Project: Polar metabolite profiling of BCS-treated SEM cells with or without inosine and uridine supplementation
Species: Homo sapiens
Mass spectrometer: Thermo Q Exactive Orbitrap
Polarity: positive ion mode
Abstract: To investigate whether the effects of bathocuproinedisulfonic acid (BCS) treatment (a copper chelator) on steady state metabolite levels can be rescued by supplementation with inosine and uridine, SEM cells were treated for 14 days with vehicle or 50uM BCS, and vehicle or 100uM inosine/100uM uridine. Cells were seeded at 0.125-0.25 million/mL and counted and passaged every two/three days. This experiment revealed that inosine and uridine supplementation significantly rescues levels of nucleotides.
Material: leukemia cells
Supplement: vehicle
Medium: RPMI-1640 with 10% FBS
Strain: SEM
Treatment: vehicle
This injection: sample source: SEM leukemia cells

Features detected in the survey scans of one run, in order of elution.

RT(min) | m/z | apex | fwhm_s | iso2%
9.47 | 198.185 | 1.7e5 | 171 | -
9.47 | 359.101 | 1.3e5 | 19 | -
9.48 | 204.050 | 4.4e5 | 14 | -
9.48 | 444.079 | 1.6e5 | 9 | -
9.48 | 219.057 | 1.5e5 | 52 | -
9.48 | 524.106 | 1.5e5 | 45 | -
9.48 | 414.076 | 9.5e4 | 7 | -
9.48 | 811.602 | 7.8e4 | 13 | -
9.50 | 236.076 | 3.9e5 | 20 | -
9.50 | 353.107 | 1.9e5 | 32 | -
9.50 | 187.021 | 1.8e5 | 9 | -
9.50 | 449.034 | 1.7e5 | 15 | -
9.50 | 379.026 | 1.6e5 | 40 | -
9.50 | 426.124 | 1.4e5 | 58 | -
9.50 | 401.070 | 1.3e5 | 52 | -
9.50 | 120.044 | 1.1e5 | 26 | -
9.50 | 123.092 | 1.1e5 | 16 | -
9.50 | 400.145 | 8.8e4 | 10 | -
9.52 | 221.077 | 5.5e5 | 14 | -
9.52 | 391.086 | 1.6e5 | 53 | -
9.52 | 388.087 | 1.4e5 | 8 | -
9.52 | 134.117 | 1.1e5 | 48 | -
9.52 | 812.613 | 1.1e5 | 58 | -
9.52 | 428.384 | 9.9e4 | 269 | -
9.52 | 488.124 | 9.5e4 | 14 | -
9.52 | 228.232 | 9.3e4 | 27 | -
9.52 | 155.107 | 8.4e4 | 7 | -
9.54 | 209.003 | 1.9e5 | 23 | -
9.54 | 166.086 | 9.0e4 | 104 | -
9.54 | 340.348 | 8.4e4 | 16 | -
9.54 | 175.148 | 8.2e4 | 99 | -
9.54 | 186.062 | 7.8e4 | 15 | -
9.56 | 429.063 | 8.3e4 | 30 | -
9.56 | 388.253 | 8.2e4 | 21 | -
9.58 | 90.091 | 2.6e5 | 116 | -
9.58 | 420.319 | 1.4e5 | 178 | -
9.58 | 232.140 | 1.1e5 | 15 | -
9.58 | 163.133 | 7.8e4 | 19 | -
9.58 | 292.113 | 7.0e4 | 8 | -
9.58 | 213.123 | 6.1e4 | 7 | -
